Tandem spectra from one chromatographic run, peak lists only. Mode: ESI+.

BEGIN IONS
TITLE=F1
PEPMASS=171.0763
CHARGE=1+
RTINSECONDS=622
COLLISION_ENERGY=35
72.0583 40
83.0454 5
95.1265 13
97.0080 2
99.0663 27
109.1018 17
125.1673 9
129.1738 53
141.0235 15
143.1481 22
153.1684 100
END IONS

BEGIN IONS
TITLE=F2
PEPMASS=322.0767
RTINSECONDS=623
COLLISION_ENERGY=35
130.0603 100
193.1065 3
304.1859 3
END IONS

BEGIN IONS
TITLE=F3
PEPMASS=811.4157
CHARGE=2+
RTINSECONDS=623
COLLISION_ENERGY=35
666.5264 12
679.8001 12
680.5036 54
681.3618 4
722.9315 18
728.3745 6
736.4672 19
737.0777 100
788.5237 23
793.6635 8
802.0701 3
1065.4399 4
1066.4966 6
1164.5107 9
1165.5179 17
1166.4724 5
1221.5708 3
1222.5248 8
END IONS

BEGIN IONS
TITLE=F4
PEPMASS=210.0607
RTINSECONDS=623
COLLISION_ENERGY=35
174.9845 6
193.0486 100
END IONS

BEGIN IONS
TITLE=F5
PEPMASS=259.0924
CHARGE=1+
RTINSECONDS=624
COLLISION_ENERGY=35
130.0739 100
END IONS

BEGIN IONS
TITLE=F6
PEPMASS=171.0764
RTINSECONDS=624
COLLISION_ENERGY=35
59.0453 7
70.9546 13
74.9838 5
82.9889 3
101.0989 23
127.1406 26
129.0818 33
139.1716 25
153.0440 100
154.0920 7
154.9789 6
159.1572 7
162.1470 23
END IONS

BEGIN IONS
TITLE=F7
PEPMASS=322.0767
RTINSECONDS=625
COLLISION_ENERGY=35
130.0859 100
193.1145 6
276.1320 3
304.1241 8
END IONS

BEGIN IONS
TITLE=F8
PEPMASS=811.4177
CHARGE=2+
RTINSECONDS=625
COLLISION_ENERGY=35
666.4844 10
680.2292 37
681.0372 11
723.0244 12
728.5986 4
736.9454 100
738.0167 4
788.5649 15
793.6971 10
794.3925 3
995.4885 3
1066.4332 5
1164.5699 8
1165.4895 15
1166.5227 5
1221.5461 3
1222.5552 7
1223.5308 3
END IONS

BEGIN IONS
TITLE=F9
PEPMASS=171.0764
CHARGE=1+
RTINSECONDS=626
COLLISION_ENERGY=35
69.0757 6
93.0180 2
97.1105 3
109.0897 16
113.0570 11
125.0999 9
126.9295 6
128.9993 17
134.9663 5
142.1232 6
143.0409 17
153.1335 100
156.1854 4
END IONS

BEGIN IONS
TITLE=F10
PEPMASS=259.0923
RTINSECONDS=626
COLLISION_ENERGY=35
130.0475 100
END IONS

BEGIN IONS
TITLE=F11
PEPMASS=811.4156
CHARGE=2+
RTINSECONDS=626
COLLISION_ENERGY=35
666.4788 13
680.2167 41
681.0101 16
722.7918 10
723.5494 5
728.0460 9
736.7951 100
737.4529 29
788.5384 25
793.6532 9
995.5014 4
1066.5208 9
1164.4523 10
1165.4766 16
1166.5425 7
1221.5732 4
1222.5327 7
1223.5491 4
END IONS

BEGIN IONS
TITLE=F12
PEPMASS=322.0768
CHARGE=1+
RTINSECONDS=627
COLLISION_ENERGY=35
130.0270 100
193.0690 9
276.0452 6
286.0605 3
304.1243 11
END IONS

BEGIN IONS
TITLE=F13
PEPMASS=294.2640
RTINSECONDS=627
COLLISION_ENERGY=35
173.0870 3
249.0460 100
276.0024 3
277.3062 2
END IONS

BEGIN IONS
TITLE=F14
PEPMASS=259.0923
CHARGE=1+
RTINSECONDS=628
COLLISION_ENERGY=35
130.0544 100
END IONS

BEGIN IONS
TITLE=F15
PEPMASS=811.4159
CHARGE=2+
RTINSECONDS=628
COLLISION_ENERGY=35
666.1569 11
666.9373 6
679.8090 8
680.4595 54
722.7575 7
723.6230 4
728.0656 5
736.7651 100
737.5479 44
788.5075 23
793.8683 9
802.1081 4
1066.4309 6
1164.4814 8
1165.5217 20
1166.5317 5
1221.7081 6
1222.5251 7
END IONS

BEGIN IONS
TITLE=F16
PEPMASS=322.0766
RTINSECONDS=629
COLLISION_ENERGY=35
130.0156 100
148.0865 3
176.1942 4
193.0367 14
232.8792 2
258.0466 3
276.1233 10
286.0089 5
304.0630 14
END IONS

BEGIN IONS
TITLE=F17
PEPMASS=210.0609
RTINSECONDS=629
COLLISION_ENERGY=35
175.0619 6
192.9255 100
END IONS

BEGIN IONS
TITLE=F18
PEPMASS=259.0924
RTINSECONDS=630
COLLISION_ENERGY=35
130.0841 100
END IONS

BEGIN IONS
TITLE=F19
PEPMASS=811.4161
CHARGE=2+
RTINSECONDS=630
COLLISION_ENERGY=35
666.1867 15
680.2556 46
681.0341 17
722.7324 11
723.4172 5
736.7969 100
737.5640 35
788.5061 24
793.3533 4
794.0521 11
802.1536 4
995.4920 5
1065.5439 4
1066.5161 6
1164.5566 8
1165.4727 16
1166.4739 6
1222.5701 10
END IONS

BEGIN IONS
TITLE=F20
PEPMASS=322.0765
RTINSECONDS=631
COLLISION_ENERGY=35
130.1490 100
176.1310 8
193.1386 16
233.1057 3
275.8999 8
285.9445 3
304.1757 14
END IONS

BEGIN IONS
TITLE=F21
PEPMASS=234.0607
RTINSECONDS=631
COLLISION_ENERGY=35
102.1247 2
114.0676 3
147.1254 3
148.1469 6
156.1598 5
162.1445 6
163.1364 3
180.0867 2
188.1045 12
189.8664 20
192.0842 9
193.0147 35
197.9413 38
202.0106 7
206.1681 14
215.1837 20
216.1102 100
224.9542 5
END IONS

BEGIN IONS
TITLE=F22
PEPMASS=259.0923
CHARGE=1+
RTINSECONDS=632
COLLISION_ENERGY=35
130.0600 100
END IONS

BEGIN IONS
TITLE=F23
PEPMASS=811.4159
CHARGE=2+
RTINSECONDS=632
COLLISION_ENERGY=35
666.5119 13
680.3727 50
681.4442 4
723.0326 14
728.1486 5
736.9374 100
737.8537 4
788.3188 14
788.9560 8
793.7361 11
995.5080 4
1065.3934 4
1066.4717 6
1164.5442 6
1165.5463 18
1166.5715 6
1221.6165 4
1222.5676 6
END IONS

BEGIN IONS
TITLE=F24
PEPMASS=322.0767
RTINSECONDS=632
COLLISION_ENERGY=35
130.0787 100
176.1190 6
192.9604 18
233.1072 3
258.0856 4
259.0913 2
276.1238 12
285.9391 6
304.0232 21
END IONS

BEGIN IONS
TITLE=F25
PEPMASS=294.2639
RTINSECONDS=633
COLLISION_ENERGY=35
173.1704 3
249.0793 100
END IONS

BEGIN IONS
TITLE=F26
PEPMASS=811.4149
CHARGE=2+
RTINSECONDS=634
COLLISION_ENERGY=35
666.3806 17
680.1992 48
680.9995 13
722.9027 18
727.8468 4
728.4568 4
736.7883 100
737.5402 32
788.4866 27
793.7988 11
995.4864 4
1065.3804 3
1066.4412 9
1164.6025 7
1165.5386 17
1166.5173 7
1221.5601 4
1222.4928 8
END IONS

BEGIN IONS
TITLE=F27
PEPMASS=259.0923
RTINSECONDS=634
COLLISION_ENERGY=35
130.0388 100
END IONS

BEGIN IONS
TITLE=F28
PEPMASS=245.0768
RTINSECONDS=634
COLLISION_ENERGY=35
113.0488 88
116.1010 24
130.0933 25
142.0967 13
170.0258 58
182.0990 15
188.1842 2
199.0580 10
201.1459 3
203.0879 2
209.1402 5
210.1112 2
216.1188 10
227.1177 100
228.1663 10
END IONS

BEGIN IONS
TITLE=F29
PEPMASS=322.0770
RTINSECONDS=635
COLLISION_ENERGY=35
130.1612 100
176.1086 10
193.1218 35
233.2157 2
254.0878 5
257.9508 7
276.0218 14
286.0872 2
304.1219 24
305.1848 2
END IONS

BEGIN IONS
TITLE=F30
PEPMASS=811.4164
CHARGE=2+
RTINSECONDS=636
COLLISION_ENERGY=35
666.2038 17
666.9940 4
680.2351 46
680.9780 15
722.8057 11
723.4103 4
728.5316 6
736.8087 100
737.4997 25
788.5478 19
793.6801 9
995.4533 4
1065.4534 4
1066.4075 8
1164.6270 10
1165.5251 17
1166.5430 5
1222.3958 8
END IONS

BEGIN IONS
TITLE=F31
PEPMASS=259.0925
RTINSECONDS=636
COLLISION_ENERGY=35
130.0315 100
213.1746 2
END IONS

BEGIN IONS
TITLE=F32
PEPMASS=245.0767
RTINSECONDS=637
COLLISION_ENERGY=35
88.1126 4
113.0696 100
116.1231 19
130.0738 19
142.0797 8
169.9987 33
182.0929 12
199.1065 7
201.1675 2
209.0793 3
216.1309 5
227.0208 45
228.1163 8
END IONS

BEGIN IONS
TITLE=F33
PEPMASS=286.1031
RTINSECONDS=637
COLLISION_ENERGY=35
123.9846 100
155.1053 7
169.0215 3
173.9352 3
174.9490 4
180.0157 4
198.2318 4
224.1732 3
225.1543 4
226.1531 7
230.0333 4
240.1365 13
242.0287 27
243.2383 12
248.1125 3
250.1968 3
268.2517 5
269.0081 4
END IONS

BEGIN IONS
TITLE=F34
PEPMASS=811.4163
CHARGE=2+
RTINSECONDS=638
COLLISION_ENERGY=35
666.2022 10
667.0305 4
680.3900 43
722.7322 8
723.6146 4
728.0986 4
736.9087 100
737.9461 6
788.4929 18
793.6654 10
802.1321 5
995.4768 3
1065.4097 4
1066.4183 5
1164.5085 6
1165.5101 17
1166.6182 4
1222.5093 8
END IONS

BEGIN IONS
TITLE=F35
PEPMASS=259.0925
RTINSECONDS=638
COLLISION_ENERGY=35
130.0674 100
213.1455 3
241.2080 2
END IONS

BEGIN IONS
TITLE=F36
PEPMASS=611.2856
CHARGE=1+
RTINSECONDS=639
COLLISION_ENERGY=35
195.0550 16
196.1154 12
236.2293 6
365.2019 8
366.2363 7
367.2231 10
369.2576 8
370.2103 9
397.2409 36
398.2560 58
399.2090 84
437.2297 8
438.1368 12
448.1799 17
449.2482 69
450.3191 100
579.1671 46
594.2578 6
END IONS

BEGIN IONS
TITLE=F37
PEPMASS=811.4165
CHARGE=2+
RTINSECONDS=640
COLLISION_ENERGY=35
666.2893 13
666.9449 4
680.3500 57
681.4429 4
722.9113 13
723.5757 3
728.3696 3
736.9162 100
737.9524 3
788.4989 23
793.6544 8
1065.4285 4
1066.3923 8
1164.6770 7
1165.5669 14
1166.5446 5
1221.4884 3
1222.5098 7
END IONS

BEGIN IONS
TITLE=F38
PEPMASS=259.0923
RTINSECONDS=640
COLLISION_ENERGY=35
130.0686 100
END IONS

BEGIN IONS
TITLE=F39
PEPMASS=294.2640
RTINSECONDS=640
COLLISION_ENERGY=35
173.1665 2
249.0293 100
277.2288 2
END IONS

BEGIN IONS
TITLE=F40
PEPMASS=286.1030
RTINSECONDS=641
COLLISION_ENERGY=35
124.1444 100
147.1696 7
155.0049 8
165.1052 16
170.1517 8
174.0616 8
189.0624 8
197.1707 14
225.2081 13
226.2305 17
240.1899 34
241.0281 9
242.0118 14
243.2379 7
244.1600 18
245.0379 6
258.1404 11
267.8079 52
END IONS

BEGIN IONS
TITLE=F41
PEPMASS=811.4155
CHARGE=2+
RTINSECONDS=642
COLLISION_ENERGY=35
666.2718 16
666.9008 4
680.2402 55
680.9828 16
723.0378 17
728.1240 9
736.7886 100
737.4830 32
788.5020 24
793.6524 11
801.9223 4
995.4397 6
1065.4866 3
1066.4368 9
1164.5620 9
1165.5083 17
1166.5295 4
1222.5437 8
END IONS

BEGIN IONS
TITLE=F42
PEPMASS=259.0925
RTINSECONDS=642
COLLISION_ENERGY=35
130.0872 100
END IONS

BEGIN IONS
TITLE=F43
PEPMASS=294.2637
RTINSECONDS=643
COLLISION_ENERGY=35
173.0714 2
249.0546 100
276.0341 2
END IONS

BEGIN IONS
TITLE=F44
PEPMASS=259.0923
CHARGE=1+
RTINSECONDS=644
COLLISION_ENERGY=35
130.0726 100
END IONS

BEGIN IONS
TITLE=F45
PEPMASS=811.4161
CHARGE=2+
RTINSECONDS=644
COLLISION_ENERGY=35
666.1709 10
666.8168 4
680.1817 44
680.9490 17
722.8300 10
723.6329 4
727.6842 4
728.5732 4
736.7772 100
737.4776 32
788.5670 20
793.6251 11
994.4626 4
1066.4753 7
1164.5439 8
1165.5229 13
1166.5886 4
1222.4958 10
END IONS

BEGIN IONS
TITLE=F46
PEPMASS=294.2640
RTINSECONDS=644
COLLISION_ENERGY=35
172.9607 2
249.0584 100
276.1014 3
277.1970 4
END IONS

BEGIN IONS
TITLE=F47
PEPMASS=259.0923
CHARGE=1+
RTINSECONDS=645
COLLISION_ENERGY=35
130.0479 100
END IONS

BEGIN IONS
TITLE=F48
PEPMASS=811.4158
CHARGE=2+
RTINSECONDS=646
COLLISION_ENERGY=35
666.2004 12
666.9273 5
679.7641 6
680.4876 56
722.8145 13
723.4968 6
736.7208 100
737.5567 42
788.5502 24
793.2796 7
793.9680 7
1065.4794 4
1066.4990 7
1164.6785 11
1165.5688 21
1166.6580 5
1222.5286 7
1223.6335 4
END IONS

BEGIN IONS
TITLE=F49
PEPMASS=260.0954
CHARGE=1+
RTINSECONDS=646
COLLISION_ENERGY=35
84.0539 17
130.1290 94
131.0674 100
147.1192 6
177.0141 4
214.1543 12
232.1871 3
242.2205 4
243.1647 6
END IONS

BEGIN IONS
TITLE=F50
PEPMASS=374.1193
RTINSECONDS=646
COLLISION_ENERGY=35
124.0209 11
164.2081 34
227.2062 44
245.1301 28
255.1639 33
259.0202 17
277.1166 11
283.8374 18
302.1248 10
312.1295 15
314.0909 17
327.9320 20
330.0004 17
332.8924 17
342.1631 53
345.8162 15
356.1981 100
357.2745 11
END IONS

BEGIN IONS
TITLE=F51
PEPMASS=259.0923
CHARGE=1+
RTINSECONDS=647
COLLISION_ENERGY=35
130.0495 100
END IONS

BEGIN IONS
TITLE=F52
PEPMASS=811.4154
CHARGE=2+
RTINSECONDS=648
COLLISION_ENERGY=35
666.2057 8
666.9020 4
680.2448 33
680.9988 11
722.8819 11
728.1340 5
736.9457 100
737.9421 6
788.3394 12
788.9999 7
793.7209 9
994.3855 4
1065.4365 3
1066.5472 6
1164.3864 6
1165.4893 17
1166.6130 4
1222.5555 6
END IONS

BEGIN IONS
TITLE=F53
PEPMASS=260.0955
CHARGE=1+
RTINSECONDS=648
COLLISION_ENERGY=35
130.0616 100
131.0621 90
147.1482 5
176.9930 2
214.2408 5
END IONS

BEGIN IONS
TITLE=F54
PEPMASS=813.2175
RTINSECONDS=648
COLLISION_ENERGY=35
666.6494 8
667.6467 6
680.6514 22
681.6074 48
682.4447 7
692.0229 4
723.3980 6
724.3771 12
728.6629 4
737.1621 35
738.2184 100
739.0323 15
789.7296 21
790.5671 8
794.6204 12
795.3752 13
803.4144 3
804.0866 7
END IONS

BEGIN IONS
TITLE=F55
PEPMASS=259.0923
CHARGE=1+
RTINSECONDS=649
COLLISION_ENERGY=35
130.0551 100
END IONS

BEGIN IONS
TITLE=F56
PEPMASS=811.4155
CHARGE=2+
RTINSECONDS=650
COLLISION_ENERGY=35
666.3882 13
680.3611 54
681.3640 4
722.8482 10
723.5392 5
736.9603 100
738.0020 3
788.3134 13
788.9927 7
793.2000 3
793.8492 6
802.1481 3
1065.5918 3
1066.5090 6
1164.6273 8
1165.5291 15
1166.5558 7
1222.5154 9
END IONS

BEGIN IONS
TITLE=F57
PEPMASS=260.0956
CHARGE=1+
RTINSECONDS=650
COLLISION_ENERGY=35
130.0235 100
131.0722 94
END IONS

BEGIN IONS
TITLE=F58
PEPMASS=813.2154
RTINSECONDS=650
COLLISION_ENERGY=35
666.5640 6
667.2292 5
667.9274 8
680.1359 6
681.0810 48
682.1243 23
723.1185 6
723.7249 9
724.5335 5
728.1054 4
737.2714 37
738.1921 100
738.8847 20
789.9159 20
790.6150 6
795.0914 21
796.1135 8
803.9131 8
END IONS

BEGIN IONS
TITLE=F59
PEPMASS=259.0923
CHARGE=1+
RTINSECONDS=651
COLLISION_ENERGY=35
130.1580 100
END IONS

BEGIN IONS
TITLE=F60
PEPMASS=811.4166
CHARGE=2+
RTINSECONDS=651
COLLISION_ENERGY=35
666.1815 17
667.0692 5
680.2313 47
681.0314 14
722.7804 13
728.0367 4
736.7969 100
737.4454 29
788.5311 19
793.6826 10
801.8962 4
994.4053 3
1065.5117 5
1066.4576 7
1164.6223 8
1165.5347 17
1166.5175 5
1222.4703 7
END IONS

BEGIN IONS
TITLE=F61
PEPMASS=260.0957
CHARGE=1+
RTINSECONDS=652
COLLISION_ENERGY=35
130.0995 100
131.1536 91
147.1855 3
END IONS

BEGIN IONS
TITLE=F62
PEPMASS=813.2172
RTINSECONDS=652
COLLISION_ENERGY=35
308.1990 4
667.1794 11
668.0712 5
680.2432 5
681.0797 42
681.9073 41
723.4677 11
724.3974 15
728.7148 5
729.5186 5
737.3544 64
738.2604 100
738.9500 14
789.8570 34
795.1835 10
795.9846 5
803.3858 6
804.0024 7
END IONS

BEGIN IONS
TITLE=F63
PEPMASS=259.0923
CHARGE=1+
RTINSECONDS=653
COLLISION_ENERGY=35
130.0587 100
END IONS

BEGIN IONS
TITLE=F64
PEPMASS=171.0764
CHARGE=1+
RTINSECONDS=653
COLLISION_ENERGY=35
89.1173 100
105.1195 3
153.1126 14
162.1977 37
END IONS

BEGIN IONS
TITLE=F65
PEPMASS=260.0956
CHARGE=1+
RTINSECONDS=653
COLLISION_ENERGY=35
130.0365 100
131.1618 98
214.0770 2
242.0989 4
END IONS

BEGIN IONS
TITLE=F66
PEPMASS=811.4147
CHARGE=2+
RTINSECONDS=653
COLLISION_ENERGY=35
666.2110 13
666.9863 5
680.3843 57
722.7818 12
723.4341 5
728.0629 7
736.5329 39
737.1395 100
788.2849 15
788.9483 12
793.5489 6
995.4163 4
1065.4349 5
1066.4607 8
1164.5540 9
1165.5149 18
1166.5085 6
1222.5109 9
END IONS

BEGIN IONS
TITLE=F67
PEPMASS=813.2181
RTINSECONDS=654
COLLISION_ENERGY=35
667.0668 14
668.0107 7
680.9304 38
681.9266 29
723.1974 4
724.3168 13
729.5385 5
737.3028 51
738.3383 100
739.6381 3
781.5508 2
789.8361 23
790.7875 3
794.4028 2
795.1450 14
796.2344 3
803.6221 13
END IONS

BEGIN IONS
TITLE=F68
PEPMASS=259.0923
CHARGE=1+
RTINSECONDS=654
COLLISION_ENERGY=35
130.0929 100
END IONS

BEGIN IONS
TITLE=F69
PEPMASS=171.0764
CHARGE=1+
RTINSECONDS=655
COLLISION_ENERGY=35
72.1033 100
125.1259 19
143.0707 52
150.8374 9
159.1222 16
161.7982 32
END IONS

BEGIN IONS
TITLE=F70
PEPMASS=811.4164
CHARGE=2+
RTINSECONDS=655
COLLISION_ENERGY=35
665.7287 4
666.5122 14
680.4211 65
722.8469 17
723.6226 6
728.1384 6
736.7676 100
737.4901 35
788.4664 28
793.6246 14
995.4280 4
1065.4589 6
1066.5149 9
1164.4805 9
1165.5132 20
1166.5002 7
1221.3882 5
1222.4531 8
END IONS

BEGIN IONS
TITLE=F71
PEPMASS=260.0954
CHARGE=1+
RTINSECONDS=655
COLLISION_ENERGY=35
130.0492 97
131.1521 100
147.1951 4
242.0624 4
243.1478 4
END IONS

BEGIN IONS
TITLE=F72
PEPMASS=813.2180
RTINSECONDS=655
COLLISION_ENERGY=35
666.6921 7
667.5900 12
668.4772 4
680.7355 36
681.7305 52
682.5630 5
723.2608 4
724.1114 10
724.9702 5
728.7405 5
737.5095 94
738.3984 100
739.2669 4
790.0335 21
791.0440 4
795.1835 12
803.3643 5
804.0285 5
END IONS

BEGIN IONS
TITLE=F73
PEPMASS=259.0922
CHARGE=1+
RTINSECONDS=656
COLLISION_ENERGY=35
130.0553 100
END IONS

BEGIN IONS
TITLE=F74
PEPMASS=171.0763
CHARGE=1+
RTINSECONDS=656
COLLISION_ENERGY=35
58.0441 6
71.9708 100
81.0325 7
85.0354 11
97.0328 7
99.1068 9
109.0701 16
111.1488 10
139.1580 40
144.1393 8
156.2062 9
157.1102 7
161.8310 9
END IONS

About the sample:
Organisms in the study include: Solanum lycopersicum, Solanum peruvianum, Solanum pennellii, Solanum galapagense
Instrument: LTQ-FT (Thermo Fisher Scientific)
Sample: tissue: fruit; cultivar: LA1589; organism: Solanum pimpinellifolium
Project: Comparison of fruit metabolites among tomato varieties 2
